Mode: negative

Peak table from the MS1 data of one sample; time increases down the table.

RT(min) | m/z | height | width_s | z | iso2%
4.15 | 551.178 | 4.3e1 | 4 | - | -
4.15 | 1003.371 | 3.1e1 | 5 | - | -
4.15 | 102.950 | 2.6e1 | 17 | - | -
4.15 | 721.106 | 8.1e0 | 4 | - | -
4.16 | 649.172 | 4.3e1 | 5 | 2 | -
4.16 | 657.157 | 2.1e1 | 5 | - | -
4.16 | 447.054 | 2.0e1 | 10 | - | -
4.16 | 567.142 | 2.0e1 | 6 | - | -
4.16 | 784.147 | 1.3e1 | 3 | - | -
4.16 | 115.927 | 5.1e0 | 3 | - | -
4.17 | 1360.363 | 2.2e1 | 2 | 1 | -
4.17 | 991.354 | 1.0e1 | 4 | - | -
4.18 | 451.024 | 1.6e1 | 4 | - | -
4.19 | 369.085 | 6.5e1 | 4 | - | -
4.19 | 206.972 | 1.7e1 | 5 | - | -
4.20 | 563.098 | 4.4e1 | 4 | - | -
4.20 | 149.027 | 1.4e1 | 4 | - | -
4.20 | 103.925 | 1.3e1 | 5 | - | -
4.20 | 118.937 | 5.1e0 | 5 | - | -
4.21 | 163.045 | 2.0e1 | 2 | - | -
4.21 | 115.001 | 1.6e1 | 3 | - | -
4.21 | 729.233 | 1.1e1 | 3 | - | -
4.21 | 546.110 | 6.1e0 | 3 | - | -
4.22 | 784.171 | 1.0e1 | 4 | - | -
4.22 | 262.861 | 6.1e0 | 5 | - | -
4.23 | 747.254 | 2.6e1 | 4 | - | -
4.25 | 178.980 | 1.3e1 | 5 | - | -
4.25 | 662.207 | 4.6e1 | 7 | - | -
4.25 | 1076.432 | 8.0e0 | 4 | - | -
4.26 | 389.124 | 4.5e1 | 3 | - | -
4.26 | 790.980 | 1.2e1 | 4 | - | -
4.26 | 734.129 | 8.1e0 | 4 | - | -
4.27 | 915.285 | 6.5e1 | 3 | - | -
4.27 | 597.268 | 1.5e1 | 3 | - | -
4.27 | 117.928 | 1.0e1 | 6 | - | -
4.28 | 1188.313 | 3.2e1 | 3 | - | -
4.28 | 709.116 | 1.9e1 | 3 | - | -
4.28 | 723.087 | 1.1e1 | 3 | - | -
4.28 | 792.991 | 1.0e1 | 5 | - | -
4.29 | 161.046 | 2.9e1 | 4 | - | -
4.29 | 113.025 | 8.1e0 | 6 | - | -
4.30 | 101.026 | 2.8e1 | 4 | - | -
4.30 | 183.016 | 2.1e1 | 7 | - | -
4.30 | 479.961 | 2.0e1 | 3 | - | -
4.30 | 391.089 | 1.9e1 | 3 | - | -
4.30 | 1249.322 | 4.3e1 | 2 | 1 | -
4.30 | 431.197 | 2.1e1 | 3 | - | -
4.30 | 492.098 | 2.1e1 | 3 | - | -
4.30 | 460.128 | 1.3e1 | 4 | - | -
4.31 | 662.220 | 3.8e1 | 3 | - | -
4.31 | 1359.345 | 3.4e1 | 3 | - | -
4.31 | 206.976 | 1.3e1 | 7 | - | -
4.32 | 145.930 | 9.0e0 | 5 | - | -
4.32 | 827.258 | 7.1e0 | 4 | - | -
4.33 | 229.006 | 5.1e0 | 4 | - | -
4.35 | 518.165 | 2.1e1 | 4 | - | -
4.35 | 173.876 | 8.9e0 | 5 | - | -
4.36 | 781.292 | 8.2e0 | 5 | - | -
4.36 | 943.342 | 6.1e1 | 5 | 1 | -
4.36 | 739.213 | 5.3e1 | 3 | - | -
4.36 | 763.288 | 1.8e1 | 5 | - | -
4.36 | 761.281 | 1.5e1 | 5 | - | -
4.36 | 1003.341 | 5.1e0 | 4 | - | -
4.37 | 777.257 | 2.7e1 | 6 | - | -
4.38 | 137.010 | 5.1e1 | 68 | - | -
4.38 | 593.156 | 4.7e1 | 4 | - | -
4.38 | 823.211 | 1.4e1 | 4 | - | -
4.38 | 826.223 | 1.1e1 | 4 | - | -
4.39 | 721.202 | 5.1e0 | 4 | - | -
4.40 | 697.196 | 3.9e1 | 4 | - | -
4.40 | 611.192 | 3.2e1 | 3 | - | -
4.40 | 733.271 | 1.5e1 | 5 | - | -
4.41 | 116.928 | 3.8e1 | 4 | - | -
4.41 | 830.300 | 8.1e0 | 2 | - | -
4.41 | 190.932 | 7.1e0 | 5 | - | -
4.41 | 892.293 | 5.1e0 | 4 | - | -
4.42 | 723.223 | 1.2e1 | 4 | - | -
4.42 | 118.994 | 1.2e1 | 6 | - | -
4.42 | 525.211 | 6.1e0 | 3 | - | -
4.43 | 103.922 | 1.5e1 | 9 | - | -
4.44 | 105.940 | 6.1e0 | 6 | - | -
4.44 | 161.053 | 6.1e0 | 4 | - | -
4.45 | 329.144 | 6.2e1 | 3 | - | -
4.45 | 740.205 | 2.3e1 | 6 | - | -
4.45 | 777.246 | 2.2e1 | 6 | - | -
4.45 | 223.069 | 1.9e1 | 5 | - | -
4.45 | 162.987 | 1.0e1 | 6 | - | -
4.45 | 190.927 | 6.1e0 | 5 | - | -
4.46 | 359.152 | 3.2e1 | 4 | - | -
4.46 | 100.930 | 1.2e1 | 4 | - | -
4.46 | 206.976 | 1.3e1 | 5 | - | -
4.46 | 146.945 | 1.2e1 | 4 | - | -
4.46 | 101.947 | 1.1e1 | 3 | - | -
4.46 | 845.267 | 9.3e0 | 4 | - | -
4.47 | 193.051 | 1.3e1 | 4 | - | -
4.47 | 178.978 | 1.3e1 | 7 | - | -
4.48 | 617.264 | 4.6e1 | 4 | - | -
4.48 | 809.283 | 7.1e0 | 7 | - | -
4.49 | 633.258 | 3.7e1 | 3 | - | -
4.49 | 973.367 | 1.0e1 | 4 | - | -
4.51 | 306.083 | 6.1e0 | 5 | - | -
4.52 | 223.099 | 3.3e1 | 3 | - | -
4.52 | 577.985 | 3.2e1 | 6 | - | -
4.52 | 483.058 | 2.1e1 | 3 | - | -
4.52 | 571.980 | 1.8e1 | 3 | - | -
4.52 | 385.151 | 6.5e1 | 5 | - | -
4.52 | 955.131 | 3.8e1 | 3 | - | -
4.52 | 344.883 | 1.1e1 | 4 | - | -
4.53 | 926.145 | 3.6e1 | 4 | - | -
4.53 | 525.053 | 3.4e1 | 5 | - | -
4.53 | 154.056 | 2.1e1 | 4 | - | -
4.53 | 571.227 | 1.3e1 | 4 | - | -
4.53 | 942.157 | 1.3e1 | 2 | - | -
4.53 | 184.873 | 1.2e1 | 4 | - | -
4.54 | 950.089 | 4.1e1 | 3 | - | -
4.54 | 383.062 | 1.5e1 | 4 | - | -
4.55 | 152.899 | 2.4e1 | 4 | - | -
4.55 | 117.936 | 8.7e0 | 4 | - | -
4.55 | 614.986 | 7.1e0 | 3 | - | -
4.57 | 709.256 | 1.7e1 | 4 | - | -
4.57 | 531.115 | 5.1e1 | 4 | - | -
4.57 | 433.200 | 2.9e1 | 4 | - | -
4.57 | 591.180 | 2.0e1 | 4 | - | -
4.58 | 724.231 | 1.3e1 | 4 | - | -
4.59 | 581.178 | 2.8e1 | 7 | - | -
4.59 | 103.920 | 1.0e1 | 6 | - | -
4.60 | 146.942 | 1.6e1 | 7 | - | -
4.61 | 580.157 | 5.5e1 | 4 | - | -
4.61 | 678.090 | 5.0e1 | 4 | - | -
4.61 | 675.124 | 4.9e1 | 3 | - | -
4.61 | 638.157 | 5.1e0 | 4 | - | -
4.62 | 372.053 | 1.0e1 | 4 | - | -
4.62 | 744.069 | 6.1e0 | 4 | - | -
4.63 | 690.241 | 1.3e1 | 5 | - | -
4.63 | 1019.346 | 5.1e0 | 5 | - | -
4.63 | 975.371 | 5.1e1 | 5 | - | -
4.64 | 183.014 | 1.6e1 | 4 | - | -
4.64 | 174.883 | 9.1e0 | 4 | - | -
4.65 | 102.947 | 2.2e1 | 7 | - | -
4.65 | 593.161 | 1.4e1 | 5 | - | -
4.65 | 100.933 | 5.1e0 | 4 | - | -
4.66 | 427.193 | 5.4e1 | 3 | - | -
4.67 | 570.105 | 2.3e1 | 3 | - | -
4.67 | 118.994 | 1.0e1 | 5 | - | -
4.67 | 845.294 | 5.1e0 | 4 | - | -
4.67 | 658.206 | 5.1e0 | 5 | - | -
4.68 | 183.017 | 1.3e1 | 7 | - | -
4.68 | 729.229 | 1.2e1 | 4 | - | -
4.69 | 448.077 | 2.2e1 | 4 | - | -
4.70 | 717.280 | 6.8e1 | 4 | - | -
4.70 | 753.233 | 2.6e1 | 7 | - | -
4.70 | 835.206 | 9.7e0 | 3 | - | -
4.71 | 875.272 | 6.1e0 | 4 | - | -
4.72 | 115.923 | 1.8e1 | 6 | - | -
4.72 | 601.224 | 1.3e1 | 4 | - | -
4.72 | 217.858 | 5.1e0 | 5 | - | -
4.73 | 510.189 | 1.9e1 | 4 | - | -
4.73 | 161.051 | 1.7e1 | 3 | - | -
4.73 | 145.930 | 1.1e1 | 3 | - | -
4.74 | 102.952 | 2.8e1 | 13 | - | -
4.74 | 146.940 | 1.7e1 | 5 | - | -
4.74 | 816.195 | 1.2e1 | 5 | - | -
4.75 | 555.223 | 3.1e1 | 4 | - | -
4.75 | 802.264 | 5.1e0 | 5 | - | -
4.76 | 235.098 | 3.1e1 | 3 | - | -
4.76 | 206.975 | 1.7e1 | 3 | - | -
4.77 | 137.013 | 3.9e1 | 5 | - | -
4.77 | 820.278 | 2.3e1 | 5 | - | -
4.77 | 162.986 | 1.2e1 | 4 | - | -
4.78 | 165.907 | 5.1e0 | 6 | - | -
4.79 | 207.015 | 2.7e1 | 4 | - | -
4.79 | 702.080 | 8.6e0 | 4 | - | -
4.79 | 353.104 | 6.8e1 | 2 | - | -
4.79 | 535.171 | 3.6e1 | 2 | - | -
4.79 | 646.991 | 1.8e1 | 5 | - | -
4.79 | 784.152 | 1.0e1 | 5 | - | -
4.79 | 552.038 | 6.7e0 | 5 | - | -
4.80 | 463.150 | 6.7e1 | 3 | - | -
4.80 | 693.000 | 3.4e1 | 4 | - | -
4.81 | 604.050 | 5.1e1 | 3 | 1 | -
4.82 | 225.116 | 5.0e1 | 5 | - | -
4.82 | 486.060 | 1.5e1 | 4 | - | -
4.82 | 1099.219 | 6.1e0 | 3 | - | -
4.83 | 913.378 | 2.1e1 | 3 | - | -
4.83 | 162.982 | 1.1e1 | 6 | - | -
4.84 | 145.932 | 1.1e1 | 4 | - | -
4.85 | 134.990 | 1.3e1 | 4 | - | -
4.85 | 703.097 | 8.5e0 | 5 | - | -
4.85 | 415.196 | 2.6e1 | 2 | - | -
4.86 | 966.340 | 1.9e1 | 3 | - | -
4.86 | 206.971 | 1.4e1 | 6 | - | -
4.87 | 193.053 | 5.7e1 | 5 | - | -
4.87 | 566.182 | 1.7e1 | 2 | - | -
4.88 | 195.067 | 2.8e1 | 2 | - | -
4.89 | 848.999 | 2.5e1 | 3 | - | -
4.90 | 729.069 | 6.9e1 | 4 | - | -
4.90 | 764.042 | 5.1e1 | 5 | - | -
4.90 | 1467.128 | 4.5e1 | 3 | - | -
4.90 | 741.081 | 4.3e1 | 3 | - | -
4.90 | 1805.219 | 3.8e1 | 3 | - | -
4.90 | 183.018 | 1.9e1 | 10 | - | -
4.90 | 745.082 | 1.4e1 | 4 | - | -
4.90 | 687.073 | 1.1e1 | 3 | - | -
4.91 | 1057.173 | 6.0e1 | 4 | - | -
4.91 | 748.064 | 5.9e1 | 4 | - | -
4.91 | 738.062 | 5.4e1 | 4 | - | -
4.91 | 134.023 | 5.2e1 | 3 | - | -
4.91 | 1125.072 | 4.7e1 | 3 | - | -
4.91 | 238.055 | 4.5e1 | 2 | - | -
4.91 | 480.001 | 4.3e1 | 4 | - | -
4.91 | 402.123 | 3.5e1 | 5 | - | -
4.91 | 342.112 | 3.4e1 | 3 | - | -
4.91 | 808.307 | 2.6e1 | 4 | - | -
4.91 | 226.088 | 2.1e1 | 4 | - | -
4.91 | 752.084 | 1.8e1 | 4 | - | -
4.91 | 779.068 | 1.7e1 | 4 | - | -
4.92 | 665.132 | 6.9e1 | 6 | - | -
4.92 | 1127.084 | 5.4e1 | 3 | - | -
4.92 | 518.131 | 5.3e1 | 4 | - | -
4.92 | 394.007 | 4.9e1 | 7 | - | -
4.92 | 699.121 | 4.8e1 | 3 | - | -
4.92 | 357.135 | 4.6e1 | 3 | - | -
4.92 | 617.058 | 4.2e1 | 8 | - | -
4.92 | 585.123 | 3.4e1 | 2 | - | -
4.92 | 723.120 | 2.5e1 | 4 | - | -
4.92 | 463.933 | 2.5e1 | 5 | - | -
4.92 | 755.061 | 2.4e1 | 5 | - | -
4.92 | 135.046 | 2.3e1 | 8 | - | -
4.92 | 152.049 | 2.2e1 | 4 | - | -
4.92 | 115.923 | 2.1e1 | 8 | - | -
4.92 | 766.044 | 2.0e1 | 6 | - | -
4.92 | 1069.128 | 2.0e1 | 2 | - | -
4.92 | 355.064 | 1.6e1 | 3 | - | -
4.92 | 721.092 | 1.5e1 | 3 | - | -
4.93 | 121.032 | 1.9e1 | 4 | - | -
4.93 | 206.092 | 1.8e1 | 4 | - | -
4.94 | 351.023 | 3.8e1 | 5 | - | -
4.94 | 422.993 | 3.2e1 | 4 | - | -
4.94 | 437.996 | 3.1e1 | 6 | - | -
4.94 | 579.138 | 2.5e1 | 5 | - | -
4.94 | 433.111 | 2.1e1 | 2 | - | -
4.94 | 477.076 | 2.0e1 | 4 | - | -
4.94 | 487.979 | 2.0e1 | 4 | - | -
4.94 | 396.018 | 1.6e1 | 6 | - | -
4.94 | 100.937 | 1.1e1 | 5 | - | -
4.95 | 351.157 | 2.7e1 | 3 | - | -
4.95 | 356.101 | 1.7e1 | 4 | - | -
4.96 | 1092.147 | 1.1e1 | 3 | - | -
4.96 | 763.285 | 4.6e1 | 4 | - | -
4.97 | 885.040 | 5.2e1 | 4 | - | -
4.98 | 187.943 | 5.0e1 | 4 | - | -
4.98 | 785.985 | 3.7e1 | 4 | - | -
4.98 | 943.339 | 3.3e1 | 5 | - | -
4.98 | 1170.210 | 2.0e1 | 5 | - | -
4.99 | 1073.139 | 2.6e1 | 3 | - | -
4.99 | 554.920 | 2.5e1 | 6 | - | -
4.99 | 959.338 | 2.0e1 | 5 | - | -
4.99 | 534.164 | 2.0e1 | 4 | - | -
4.99 | 115.926 | 1.6e1 | 4 | - | -
5.00 | 420.988 | 5.8e1 | 3 | - | -
5.00 | 143.953 | 4.3e1 | 6 | - | -
5.00 | 1070.115 | 3.5e1 | 3 | - | -
5.00 | 357.136 | 3.1e1 | 3 | - | -
5.00 | 620.156 | 1.4e1 | 3 | - | -
5.00 | 121.029 | 1.2e1 | 2 | - | -
5.01 | 163.044 | 3.4e1 | 4 | - | -
5.01 | 786.974 | 1.8e1 | 4 | - | -
5.01 | 1180.308 | 1.4e1 | 4 | - | -
5.02 | 1180.268 | 1.4e1 | 3 | - | -
5.04 | 729.242 | 1.9e1 | 7 | - | -
5.04 | 469.205 | 1.9e1 | 3 | - | -
5.04 | 206.974 | 1.4e1 | 4 | - | -
5.04 | 730.261 | 1.3e1 | 5 | - | -
5.06 | 174.885 | 6.1e0 | 5 | - | -
5.07 | 753.231 | 4.4e1 | 6 | - | -
5.07 | 103.923 | 1.4e1 | 4 | - | -
5.07 | 183.015 | 1.9e1 | 2 | - | -
5.07 | 537.320 | 1.6e1 | 3 | - | -
5.07 | 190.926 | 6.8e0 | 6 | - | -
5.08 | 618.106 | 4.8e1 | 4 | - | -
5.08 | 102.950 | 2.7e1 | 17 | - | -
5.08 | 162.985 | 1.4e1 | 4 | - | -
5.08 | 173.878 | 1.0e1 | 6 | - | -
5.08 | 172.866 | 6.1e0 | 6 | - | -
5.09 | 492.072 | 5.5e1 | 3 | - | -
5.09 | 163.043 | 5.1e0 | 4 | - | -
5.11 | 699.099 | 1.4e1 | 5 | - | -
5.11 | 823.290 | 1.3e1 | 5 | - | -
5.11 | 218.870 | 8.1e0 | 5 | - | -
5.11 | 145.930 | 8.0e0 | 4 | - | -
5.12 | 119.051 | 9.8e0 | 4 | - | -
5.12 | 729.069 | 5.1e0 | 4 | - | -
5.12 | 112.988 | 1.0e1 | 5 | - | -
5.12 | 754.228 | 8.1e0 | 3 | - | -
5.13 | 483.978 | 1.7e1 | 4 | - | -
5.14 | 427.204 | 4.5e1 | 4 | - | -
5.14 | 610.098 | 3.7e1 | 4 | - | -
5.15 | 711.150 | 1.2e1 | 4 | - | -
5.16 | 183.015 | 1.7e1 | 5 | - | -
5.16 | 787.245 | 5.1e0 | 4 | - | -
5.17 | 678.142 | 4.9e1 | 7 | - | -
5.17 | 134.991 | 1.8e1 | 6 | - | -
5.18 | 537.335 | 2.0e1 | 5 | - | -
5.18 | 751.186 | 1.0e1 | 4 | - | -
5.18 | 137.011 | 5.8e1 | 41 | - | -
5.18 | 451.104 | 3.5e1 | 4 | - | -
5.18 | 535.312 | 3.1e1 | 3 | - | -
5.18 | 452.082 | 2.4e1 | 3 | - | -
5.18 | 122.064 | 7.1e0 | 4 | - | -
5.19 | 439.160 | 6.3e1 | 3 | - | -
5.19 | 134.984 | 1.2e1 | 5 | - | -
5.19 | 879.252 | 7.4e0 | 5 | - | -
5.20 | 235.100 | 5.1e1 | 4 | - | -
5.20 | 115.921 | 2.2e1 | 3 | - | -
5.20 | 206.977 | 1.7e1 | 7 | - | -
5.21 | 353.105 | 3.4e1 | 2 | - | -
5.21 | 103.922 | 1.5e1 | 8 | - | -
5.22 | 533.173 | 3.8e1 | 5 | - | -
5.23 | 223.069 | 3.9e1 | 4 | - | -
5.23 | 172.872 | 6.1e0 | 5 | - | -
5.23 | 206.973 | 1.5e1 | 4 | - | -
5.24 | 730.035 | 3.3e1 | 5 | - | -
5.24 | 789.222 | 2.3e1 | 6 | - | -
5.24 | 190.924 | 1.1e1 | 7 | - | -
5.24 | 757.243 | 8.1e0 | 3 | - | -
5.25 | 118.997 | 1.0e1 | 3 | - | -
5.27 | 385.154 | 2.7e1 | 4 | - | -
5.29 | 1442.223 | 2.9e1 | 3 | - | -
5.29 | 942.222 | 2.4e1 | 5 | - | -
5.29 | 417.101 | 2.3e1 | 5 | - | -
5.29 | 322.027 | 2.3e1 | 5 | - | -
5.29 | 248.851 | 2.1e1 | 3 | - | -
5.29 | 949.168 | 6.0e1 | 4 | - | -
5.29 | 564.015 | 5.0e1 | 5 | - | -
5.29 | 677.932 | 3.8e1 | 3 | - | -
5.29 | 414.092 | 3.8e1 | 4 | - | -
5.29 | 559.022 | 3.6e1 | 4 | - | -
5.29 | 543.060 | 2.2e1 | 4 | - | -
5.29 | 544.037 | 1.8e1 | 3 | - | -
5.29 | 847.222 | 1.5e1 | 3 | - | -
5.30 | 970.249 | 4.3e1 | 4 | - | -
5.30 | 152.897 | 2.5e1 | 6 | - | -
5.30 | 546.049 | 2.2e1 | 3 | - | -
5.30 | 465.858 | 1.8e1 | 4 | - | -
5.30 | 535.010 | 1.2e1 | 4 | - | -
5.31 | 532.061 | 6.3e1 | 5 | - | -
5.31 | 577.010 | 5.6e1 | 6 | 1 | -
5.31 | 941.186 | 3.0e1 | 3 | - | -
5.31 | 566.016 | 1.7e1 | 4 | - | -
5.31 | 583.994 | 1.1e1 | 3 | - | -
5.32 | 745.304 | 3.3e1 | 4 | 1 | -
5.32 | 601.238 | 3.1e1 | 4 | - | -
5.33 | 115.922 | 1.9e1 | 9 | - | -
5.33 | 857.321 | 1.0e1 | 3 | - | -
5.34 | 419.135 | 5.5e1 | 4 | - | -
5.34 | 797.277 | 2.8e1 | 4 | - | -
5.35 | 839.312 | 1.4e1 | 4 | - | -
5.36 | 678.142 | 2.6e1 | 7 | 1 | -
5.36 | 759.226 | 2.4e1 | 5 | - | -
5.36 | 112.986 | 1.0e1 | 6 | - | -
5.36 | 895.332 | 5.1e0 | 4 | - | -
5.37 | 218.867 | 5.9e0 | 3 | - | -
5.38 | 675.214 | 1.8e1 | 4 | - | -
5.40 | 206.979 | 1.7e1 | 4 | - | -
5.40 | 713.248 | 1.0e1 | 5 | - | -
5.40 | 484.069 | 3.9e1 | 4 | - | -
5.40 | 757.237 | 3.5e1 | 8 | - | -
5.40 | 262.862 | 8.1e0 | 3 | - | -
5.41 | 146.941 | 1.9e1 | 5 | - | -
5.42 | 179.108 | 3.1e1 | 5 | - | -
5.42 | 117.931 | 1.5e1 | 5 | - | -
5.42 | 103.918 | 1.4e1 | 3 | - | -
5.42 | 955.347 | 1.0e1 | 3 | - | -
5.42 | 756.114 | 8.1e0 | 3 | - | -
5.43 | 595.314 | 1.4e1 | 4 | - | -
5.44 | 594.192 | 3.9e1 | 4 | - | -
5.44 | 183.016 | 1.7e1 | 15 | - | -
5.44 | 694.105 | 1.7e1 | 3 | - | -
5.44 | 735.097 | 1.2e1 | 4 | - | -
5.44 | 825.338 | 5.1e0 | 4 | - | -
5.45 | 613.144 | 3.1e1 | 5 | - | -
5.45 | 469.193 | 1.6e1 | 5 | - | -
5.45 | 737.087 | 4.8e1 | 6 | - | -
5.45 | 656.103 | 1.9e1 | 4 | - | -
5.45 | 162.986 | 1.4e1 | 10 | - | -
5.45 | 100.934 | 1.4e1 | 7 | - | -
5.45 | 767.149 | 6.1e0 | 5 | - | -
5.46 | 536.321 | 1.2e1 | 4 | - | -
5.46 | 726.048 | 1.0e1 | 4 | - | -
5.46 | 174.881 | 1.0e1 | 5 | - | -
5.47 | 173.878 | 1.5e1 | 6 | - | -
5.47 | 146.888 | 7.1e0 | 5 | - | -
5.48 | 681.368 | 3.8e1 | 6 | - | -
5.49 | 660.253 | 2.5e1 | 8 | - | -
5.50 | 133.014 | 2.0e1 | 8 | - | -
5.50 | 218.874 | 1.2e1 | 7 | - | -
5.51 | 427.111 | 1.5e1 | 2 | - | -
5.52 | 187.101 | 3.0e1 | 4 | - | -
5.52 | 190.927 | 1.4e1 | 3 | - | -
5.52 | 221.117 | 1.0e1 | 4 | - | -
